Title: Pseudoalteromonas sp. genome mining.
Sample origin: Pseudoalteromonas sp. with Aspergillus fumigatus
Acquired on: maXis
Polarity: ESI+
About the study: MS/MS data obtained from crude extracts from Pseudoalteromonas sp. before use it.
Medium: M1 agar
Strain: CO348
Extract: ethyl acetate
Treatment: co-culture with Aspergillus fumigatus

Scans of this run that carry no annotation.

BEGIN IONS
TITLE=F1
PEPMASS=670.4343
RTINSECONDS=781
117.089 70
133.087 53
168.107 67
175.128 74
244.163 50
313.197 40
389.239 100
505.325 51
506.343 42
563.374 39
621.405 57
633.495 40
635.404 40
667.458 65
END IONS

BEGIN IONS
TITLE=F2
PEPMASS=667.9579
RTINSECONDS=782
117.089 68
124.076 46
157.124 35
175.129 59
215.126 35
233.170 100
255.153 35
311.290 32
331.209 40
438.800 27
448.293 33
621.411 29
665.452 29
666.451 30
END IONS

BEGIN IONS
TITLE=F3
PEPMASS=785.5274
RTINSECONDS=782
115.113 43
117.091 33
173.149 100
175.130 42
177.107 32
231.190 69
369.262 32
409.258 47
429.276 40
447.296 32
563.368 41
782.197 40
783.074 33
783.539 73
END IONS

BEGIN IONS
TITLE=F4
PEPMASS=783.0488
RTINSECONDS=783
115.108 18
117.089 44
118.122 21
132.098 19
173.152 100
175.133 28
185.132 19
231.196 52
233.171 31
289.231 24
525.349 19
679.450 19
781.187 37
781.530 40
END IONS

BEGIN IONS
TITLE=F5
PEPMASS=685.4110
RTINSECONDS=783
117.089 68
133.084 64
146.090 65
190.120 62
299.068 56
351.726 54
380.256 69
409.272 94
467.312 60
496.325 100
621.419 87
622.409 57
670.479 58
679.456 52
END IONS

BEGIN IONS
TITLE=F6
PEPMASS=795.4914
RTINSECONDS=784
133.085 7
197.084 9
233.171 5
409.268 8
438.279 6
505.328 6
554.373 8
563.374 5
564.369 6
621.421 11
679.456 9
737.499 7
777.537 7
793.504 100
END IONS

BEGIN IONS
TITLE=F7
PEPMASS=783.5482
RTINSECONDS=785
173.153 100
175.128 38
177.115 26
185.132 46
214.153 39
215.143 26
231.191 34
371.243 25
438.297 27
525.854 26
563.384 26
738.512 25
781.184 39
781.536 58
END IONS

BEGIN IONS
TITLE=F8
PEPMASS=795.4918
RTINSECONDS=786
129.100 4
133.087 6
197.082 6
233.176 6
237.104 6
257.073 5
342.213 8
447.290 10
505.327 4
537.346 5
563.367 5
680.464 7
737.506 7
793.504 100
END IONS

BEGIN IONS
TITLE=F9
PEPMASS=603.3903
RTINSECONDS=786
109.098 34
115.074 37
157.124 100
173.079 31
215.161 30
216.168 37
240.102 31
240.126 35
281.027 36
372.234 29
504.333 30
545.442 42
601.450 78
601.531 42
END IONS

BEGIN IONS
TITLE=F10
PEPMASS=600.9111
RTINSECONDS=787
97.062 37
130.157 19
157.118 100
166.095 25
185.130 19
191.027 17
206.140 22
215.163 81
253.187 17
371.256 20
398.264 20
429.297 36
543.306 30
598.436 19
END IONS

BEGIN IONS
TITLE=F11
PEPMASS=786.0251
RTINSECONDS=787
146.090 45
173.152 96
175.125 35
177.115 32
185.135 37
197.078 80
231.193 100
277.183 34
447.285 31
772.773 41
783.519 73
783.575 66
784.019 45
784.523 38
END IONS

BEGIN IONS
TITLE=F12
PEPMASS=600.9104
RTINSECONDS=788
157.122 100
168.109 18
194.125 13
295.189 12
313.194 29
329.202 14
429.283 15
430.287 13
430.997 11
469.313 14
540.257 13
545.349 12
545.385 12
598.433 24
END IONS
